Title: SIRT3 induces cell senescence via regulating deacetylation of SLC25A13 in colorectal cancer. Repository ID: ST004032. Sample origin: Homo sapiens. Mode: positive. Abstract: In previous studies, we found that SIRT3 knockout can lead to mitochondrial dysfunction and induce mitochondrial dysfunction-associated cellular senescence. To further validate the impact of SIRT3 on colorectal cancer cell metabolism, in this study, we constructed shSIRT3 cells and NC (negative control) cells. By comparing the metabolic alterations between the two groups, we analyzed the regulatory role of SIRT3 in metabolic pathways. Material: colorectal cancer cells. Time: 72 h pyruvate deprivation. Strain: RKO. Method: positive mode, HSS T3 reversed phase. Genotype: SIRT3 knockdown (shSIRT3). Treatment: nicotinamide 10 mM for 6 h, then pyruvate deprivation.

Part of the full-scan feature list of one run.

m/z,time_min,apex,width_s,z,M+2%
742.473,12.70,3.5e5,4,-,-
269.257,12.70,3.1e5,3,-,-
798.535,12.71,2.4e6,5,1,14
90.977,12.71,2.0e6,5,-,-
132.076,12.71,1.3e6,6,-,-
824.552,12.71,1.1e6,5,1,-
795.568,12.71,8.0e5,6,2,-
782.056,12.71,7.9e5,5,-,-
137.070,12.71,6.9e5,5,-,-
785.080,12.71,6.3e5,5,-,-
772.519,12.71,6.2e5,5,1,-
768.491,12.71,5.7e5,5,1,-
771.065,12.71,4.9e5,7,-,-
595.378,12.71,4.8e5,4,-,-
109.521,12.71,4.2e5,5,-,-
421.108,12.71,4.2e5,7,-,-
770.055,12.71,4.0e5,4,-,-
79.990,12.71,3.8e5,5,-,-
429.316,12.71,3.3e5,6,-,-
746.504,12.71,3.3e5,5,-,-
551.353,12.73,7.1e5,4,-,-
758.058,12.73,6.6e5,6,1,-
144.981,12.74,2.8e6,44,-,-
463.300,12.74,8.1e5,5,1,-
507.327,12.74,8.1e5,5,-,-
419.274,12.74,5.1e5,5,-,-
502.371,12.74,3.6e5,4,-,-
546.397,12.74,3.3e5,4,-,-
150.127,12.76,4.9e6,44,1,-
130.159,12.76,1.2e6,63,-,-
214.158,12.76,5.9e5,4,-,-
178.158,12.76,5.6e5,39,-,-
339.334,12.76,4.0e5,8,-,-
124.082,12.76,3.4e5,9,-,-
536.501,12.76,3.4e5,9,-,-
324.288,12.77,2.1e6,5,1,-
403.282,12.79,1.4e6,4,-,-
240.173,12.79,4.9e5,3,-,-
329.267,12.82,1.0e6,15,2,-
303.230,12.83,5.5e6,4,1,-
228.231,12.83,8.8e5,5,-,-
379.282,12.83,8.0e5,4,-,-
200.200,12.83,6.3e5,7,-,-
373.250,12.83,3.4e5,5,-,-
326.340,12.85,3.3e6,7,1,-
150.127,12.88,4.9e6,12,-,-
104.107,12.88,1.9e6,16,-,-
147.097,12.88,6.0e5,36,-,-
125.084,12.89,9.5e5,32,-,-
294.096,12.89,9.0e5,5,-,-
101.035,12.91,1.4e6,5,-,-
147.086,12.91,6.7e5,5,-,-
81.045,12.91,5.8e5,8,-,-
112.050,12.91,5.4e5,25,-,-
325.319,12.91,3.7e5,5,-,-
106.078,12.91,3.6e5,6,-,-
105.042,12.93,2.0e6,13,-,-
199.168,12.93,1.3e6,5,-,-
111.117,12.93,5.9e5,5,-,-
312.288,12.93,3.3e5,5,-,-
311.256,12.93,3.2e5,6,-,-
279.230,12.94,2.8e6,6,1,-
379.282,12.94,1.6e6,5,1,-
84.508,12.94,1.5e6,9,-,-
101.071,12.94,4.9e5,7,-,-
473.316,12.94,4.3e5,6,-,-
124.091,12.94,3.7e5,35,-,-
482.311,12.94,3.2e5,19,-,-
439.301,12.96,9.9e5,4,-,-
263.235,12.96,9.7e5,5,-,-
700.568,12.96,4.3e5,10,-,-
644.491,12.96,3.9e5,11,-,-
297.289,12.96,3.4e5,14,-,-
96.842,12.97,3.9e5,10,-,-
600.465,12.99,6.7e5,6,1,-
401.339,13.00,1.5e6,7,1,-
376.316,13.00,1.5e6,4,1,-
501.337,13.00,1.0e6,5,-,-
605.420,13.00,6.3e5,11,-,-
319.298,13.00,5.4e5,4,-,-
496.381,13.00,4.7e5,4,-,-
312.324,13.02,2.4e6,12,1,-
473.342,13.02,1.9e6,7,1,-
512.413,13.02,1.5e6,7,1,-
517.368,13.02,1.5e6,7,1,-
561.394,13.02,1.1e6,7,1,-
385.290,13.02,1.1e6,15,1,-
556.439,13.02,1.0e6,10,1,-
429.316,13.03,1.9e6,12,1,-
468.387,13.03,1.6e6,7,1,-
352.355,13.03,1.1e6,10,1,-
424.361,13.03,1.0e6,11,1,-
380.335,13.03,7.6e5,10,1,-
147.086,13.03,6.8e5,10,-,-
242.246,13.03,6.2e5,5,-,-
386.267,13.03,3.4e5,4,-,-
336.309,13.05,3.5e5,12,-,-
355.282,13.06,8.5e5,5,-,-
137.115,13.06,8.1e5,71,-,-
148.111,13.06,6.8e5,59,-,-
332.141,13.06,5.1e5,4,-,-
649.446,13.06,3.8e5,12,-,-
150.127,13.08,4.8e6,18,-,-
123.099,13.08,2.3e6,70,-,-
257.265,13.08,1.0e6,16,-,-
228.231,13.08,3.2e5,6,-,-
104.107,13.10,1.8e6,6,-,-
367.334,13.10,4.4e5,12,1,-
577.364,13.11,8.8e5,5,1,-
89.507,13.11,7.1e5,14,-,-
96.841,13.11,5.8e5,7,-,-
298.309,13.11,4.0e5,7,-,-
341.264,13.13,6.4e5,12,-,-
383.329,13.13,4.4e5,7,-,-
352.319,13.13,3.8e5,6,-,-
383.350,13.14,6.0e5,5,-,-
147.086,13.14,5.7e5,4,-,-
429.370,13.14,5.2e5,12,1,-
308.142,13.16,2.2e6,5,-,-
88.112,13.16,4.9e5,44,-,-
376.246,13.17,3.7e5,5,-,-
770.505,13.19,1.2e6,17,-,-
362.267,13.19,7.2e5,4,-,-
287.235,13.19,5.3e5,7,-,-
386.307,13.19,3.9e5,14,-,-
798.535,13.20,2.1e6,10,1,13
675.673,13.20,1.5e6,7,1,-
724.485,13.20,1.0e6,7,1,-
303.303,13.20,9.3e5,10,-,-
338.544,13.20,8.8e5,9,1,-
750.500,13.20,7.1e5,7,-,-
698.469,13.20,6.8e5,9,1,-
338.374,13.20,5.9e5,7,-,-
768.490,13.20,5.4e5,11,1,-
816.583,13.20,5.3e5,8,1,-
714.536,13.20,4.6e5,4,-,-
742.473,13.20,4.1e5,9,-,-
102.128,13.22,4.2e6,12,1,-
104.107,13.22,3.3e6,15,-,-
740.552,13.22,3.1e6,8,1,14
766.568,13.22,2.4e6,8,1,-
778.532,13.22,2.2e6,9,1,-
142.097,13.22,1.5e6,16,-,-
802.530,13.22,1.3e6,7,1,-
84.584,13.22,1.1e6,10,-,-
824.552,13.22,9.3e5,7,1,-
96.842,13.22,7.5e5,18,-,-
261.129,13.22,6.1e5,19,-,-
738.536,13.22,5.8e5,6,-,-
465.146,13.22,4.7e5,8,-,-
788.550,13.22,4.7e5,7,1,-
796.576,13.22,4.6e5,12,-,-
83.086,13.22,4.3e5,7,-,-
118.065,13.22,4.3e5,7,-,-
449.358,13.22,4.2e5,7,-,-
374.300,13.22,3.9e5,11,-,-
198.184,13.22,3.8e5,9,-,-
782.056,13.22,3.6e5,10,-,-
457.348,13.22,3.5e5,6,-,-
184.169,13.22,3.4e5,5,-,-
764.553,13.22,3.4e5,5,-,-
86.727,13.22,3.1e5,7,-,-
728.516,13.24,3.9e6,8,1,-
518.319,13.24,3.2e6,7,1,-
830.562,13.24,1.6e6,8,1,-
96.841,13.24,1.6e6,6,-,-
421.108,13.24,1.6e6,8,-,-
546.350,13.24,1.3e6,6,-,-
86.951,13.24,1.2e6,7,-,-
776.517,13.24,1.1e6,7,1,-
312.251,13.24,1.1e6,5,-,-
700.486,13.24,1.0e6,7,1,-
237.220,13.24,9.9e5,5,-,-
725.554,13.24,7.7e5,7,1,-
828.547,13.24,7.3e5,9,1,-
86.949,13.24,7.0e5,7,-,-
83.836,13.24,6.7e5,7,-,-
685.432,13.24,6.6e5,9,-,-
657.175,13.24,6.2e5,11,1,-
379.366,13.24,5.9e5,10,-,-
790.567,13.24,5.7e5,8,1,-
814.567,13.24,5.6e5,7,-,-
89.841,13.24,5.4e5,8,-,-
87.062,13.24,5.0e5,7,-,-
796.520,13.24,4.6e5,10,-,-
95.086,13.24,4.3e5,9,-,-
856.577,13.24,4.2e5,6,1,-
797.524,13.24,3.8e5,15,-,-
854.562,13.24,3.7e5,11,-,-
83.835,13.24,3.6e5,7,-,-
83.612,13.24,3.4e5,7,-,-
842.596,13.24,3.3e5,6,-,-
89.840,13.24,3.1e5,8,-,-
105.042,13.25,4.8e6,12,-,-
319.298,13.25,2.2e6,6,1,-
804.547,13.25,1.4e6,9,1,-
90.977,13.25,1.2e6,5,-,-
254.246,13.25,9.1e5,10,-,-
240.231,13.25,6.8e5,9,-,-
771.508,13.25,5.0e5,15,-,-
751.506,13.25,4.0e5,6,-,-
712.520,13.25,3.3e5,12,-,-
146.980,13.27,4.0e6,18,-,-
331.262,13.27,2.3e6,5,1,-
255.230,13.27,2.1e6,6,-,-
338.538,13.27,8.6e5,9,-,-
795.567,13.27,7.2e5,11,2,-
338.134,13.27,7.0e5,10,-,-
226.215,13.27,5.4e5,8,-,-
212.200,13.27,5.2e5,9,-,-
738.500,13.27,4.4e5,16,-,-
296.293,13.27,4.1e5,8,-,-
876.565,13.27,3.4e5,4,-,-
339.140,13.27,3.2e5,8,-,-
102.128,13.28,3.8e6,8,-,-
284.293,13.28,3.6e6,19,1,-
481.311,13.28,3.4e6,5,1,-
242.247,13.28,1.3e6,5,-,-
282.277,13.28,8.1e5,20,-,-
663.462,13.28,8.0e5,7,1,-
268.262,13.28,6.2e5,10,-,-
850.549,13.28,5.4e5,6,1,-
783.064,13.28,4.8e5,8,1,-
370.275,13.28,3.9e5,19,-,-
746.504,13.28,3.9e5,13,-,-
722.551,13.28,3.2e5,12,-,-
338.282,13.28,3.2e5,10,-,-
125.090,13.30,3.5e6,9,-,-
90.977,13.30,1.4e6,4,-,-
619.435,13.30,1.1e6,9,1,-
110.522,13.30,6.8e5,4,-,-
771.569,13.30,5.2e5,16,2,-
772.518,13.30,4.1e5,19,-,-
769.048,13.30,3.2e5,13,1,-
531.384,13.31,2.0e6,10,1,-
575.410,13.31,1.3e6,10,1,-
311.254,13.31,4.0e5,10,-,-
124.082,13.31,3.9e5,7,-,-
217.104,13.31,3.4e5,9,-,-
343.786,13.31,3.4e5,4,-,-
487.358,13.33,2.5e6,10,1,-
399.306,13.33,2.4e6,10,1,-
355.280,13.33,1.3e6,10,-,-
537.307,13.33,8.2e5,5,1,-
331.282,13.33,6.4e5,5,-,-
176.125,13.33,5.0e5,12,-,-
313.272,13.33,4.7e5,4,-,-
443.332,13.34,3.6e6,9,1,3
270.278,13.34,8.4e5,8,-,-
515.326,13.34,4.6e5,5,-,-
124.091,13.34,4.0e5,8,-,-
281.246,13.37,1.8e6,5,-,-
298.309,13.37,1.1e6,7,1,-
263.236,13.37,1.0e6,4,-,-
338.267,13.37,8.2e5,6,-,-
352.246,13.37,6.6e5,4,-,-
360.255,13.37,5.7e5,7,-,-
519.322,13.37,5.1e5,6,-,-
87.062,13.37,3.5e5,7,-,-
570.455,13.39,2.6e6,7,1,-
84.508,13.39,1.6e6,28,-,-
614.480,13.39,1.4e6,8,1,22
137.107,13.39,9.1e5,76,-,-
658.506,13.39,6.4e5,10,-,-
385.344,13.39,3.6e5,10,-,-
790.568,13.39,3.3e5,7,1,-
384.345,13.39,3.1e5,10,-,-
526.429,13.41,3.4e6,6,1,5
660.400,13.41,6.0e5,5,-,-
298.273,13.41,4.4e5,5,-,-
482.403,13.42,3.6e6,6,1,-
438.377,13.42,3.2e6,6,-,-
228.231,13.42,2.0e6,4,-,-
297.288,13.42,1.8e6,5,1,-
174.127,13.42,5.6e5,4,-,-
610.180,13.42,3.0e5,8,-,-
125.090,13.44,3.6e6,4,-,-
161.107,13.44,3.0e6,82,-,-
357.298,13.44,2.9e6,6,1,-
394.351,13.44,2.6e6,5,1,-
123.091,13.44,2.3e6,80,-,-
358.275,13.44,2.2e6,6,-,-
194.117,13.44,1.8e6,10,-,-
350.325,13.44,1.3e6,6,1,-
377.324,13.44,5.7e5,6,-,-
411.381,13.44,4.6e5,4,-,-
178.122,13.44,4.0e5,5,-,-
124.082,13.44,3.8e5,9,-,-
512.413,13.44,3.2e5,5,-,-
330.244,13.45,2.4e6,4,-,-
354.335,13.45,1.3e6,4,-,-
416.153,13.45,8.5e5,5,-,-
475.295,13.45,4.6e5,6,-,-
701.555,13.47,3.1e6,4,-,-
502.288,13.47,3.0e6,3,-,-
84.508,13.47,2.8e6,3,-,-
675.540,13.47,2.5e6,3,-,-
745.553,13.47,2.0e6,15,-,-
546.352,13.47,2.0e6,5,1,-
84.507,13.47,1.4e6,3,-,-
676.488,13.47,1.0e6,7,-,-
690.503,13.47,9.0e5,10,-,-
184.072,13.47,8.9e5,3,-,-
688.487,13.47,3.8e5,10,-,-
133.529,13.48,5.5e6,3,-,-
98.961,13.48,5.5e6,4,-,-
114.016,13.48,5.5e6,4,-,-
268.616,13.48,5.2e6,3,-,-
125.986,13.48,4.9e6,3,-,-
97.991,13.48,4.9e6,4,-,-
466.327,13.48,4.8e6,5,-,-
182.021,13.48,4.6e6,3,-,-
137.998,13.48,4.5e6,3,-,-
166.990,13.48,4.5e6,14,-,-
178.990,13.48,4.5e6,9,-,-
204.019,13.48,4.4e6,3,-,-
100.510,13.48,4.3e6,4,-,-
290.127,13.48,4.3e6,3,-,-
208.038,13.48,4.1e6,3,-,-
201.975,13.48,3.8e6,5,-,-
143.958,13.48,3.5e6,3,-,-
188.978,13.48,3.5e6,4,-,-
165.990,13.48,3.4e6,3,-,-
108.023,13.48,3.2e6,6,-,-
309.643,13.48,3.1e6,3,-,-
265.251,13.48,2.9e6,3,-,-
354.930,13.48,2.9e6,3,-,-
287.631,13.48,2.8e6,3,-,-
508.337,13.48,2.8e6,3,-,-
133.033,13.48,2.8e6,3,-,-
259.630,13.48,2.7e6,3,-,-
339.288,13.48,2.7e6,4,1,-
125.972,13.48,2.6e6,3,-,-
142.990,13.48,2.6e6,3,-,-
100.957,13.48,2.3e6,3,-,-
145.980,13.48,2.3e6,3,-,-
446.733,13.48,2.2e6,3,-,-
140.961,13.48,2.1e6,3,-,-
123.049,13.48,2.1e6,3,-,-
130.034,13.48,2.1e6,3,-,-
154.004,13.48,2.0e6,4,-,-
168.980,13.48,2.0e6,3,-,-
211.010,13.48,2.0e6,3,-,-
112.516,13.48,1.9e6,4,-,-
132.032,13.48,1.8e6,3,-,-
288.638,13.48,1.8e6,3,-,-
113.518,13.48,1.8e6,3,-,-
195.019,13.48,1.8e6,3,-,-
184.017,13.48,1.7e6,3,-,-
297.145,13.48,1.6e6,3,-,-
399.767,13.48,1.6e6,3,-,-
140.985,13.48,1.5e6,3,-,-
167.986,13.48,1.4e6,4,-,-
230.004,13.48,1.3e6,3,-,-
180.044,13.48,1.3e6,3,-,-
134.529,13.48,1.3e6,3,-,-
237.019,13.48,1.3e6,5,-,-
812.539,13.48,1.2e6,3,-,-
534.225,13.48,1.1e6,5,-,-
203.970,13.48,1.1e6,7,-,-
788.540,13.48,1.1e6,6,1,-
215.982,13.48,1.1e6,3,-,-
82.537,13.48,1.0e6,3,-,-
478.327,13.48,9.2e5,3,-,-
168.993,13.48,8.8e5,5,-,-
312.941,13.48,8.6e5,3,3,-
91.028,13.48,7.8e5,5,-,-
625.516,13.48,6.9e5,3,-,-
82.053,13.48,6.8e5,8,-,-
288.129,13.49,4.3e6,8,2,-
115.964,13.49,4.3e6,4,-,-
836.539,13.49,4.2e6,4,1,-
198.016,13.49,3.9e6,4,-,-
112.967,13.49,3.7e6,4,-,-
163.990,13.49,3.0e6,6,-,-
181.977,13.49,2.9e6,13,-,-
193.006,13.49,2.6e6,8,-,-
108.517,13.49,2.4e6,3,-,-
92.503,13.49,2.1e6,3,-,-
91.009,13.49,2.1e6,3,-,-
180.021,13.49,2.0e6,10,-,-
120.527,13.49,1.5e6,4,-,-
200.012,13.49,1.3e6,6,-,-
110.015,13.49,1.3e6,4,-,-
203.021,13.49,1.3e6,5,-,-
152.046,13.49,1.2e6,4,-,-
122.022,13.49,1.0e6,4,-,-
119.013,13.49,9.5e5,3,-,-
196.993,13.49,5.6e5,9,-,-
352.289,13.49,5.6e5,4,-,-
407.754,13.51,2.9e6,8,-,-
125.529,13.51,2.9e6,13,-,-
227.982,13.51,1.8e6,51,-,-
369.350,13.51,1.7e6,15,-,-
166.954,13.51,1.6e6,12,-,-
221.011,13.51,1.2e6,8,-,-
137.037,13.51,1.1e6,8,-,-
98.984,13.51,9.7e5,8,-,-
244.996,13.51,7.7e5,6,-,-
118.065,13.51,7.7e5,52,-,-
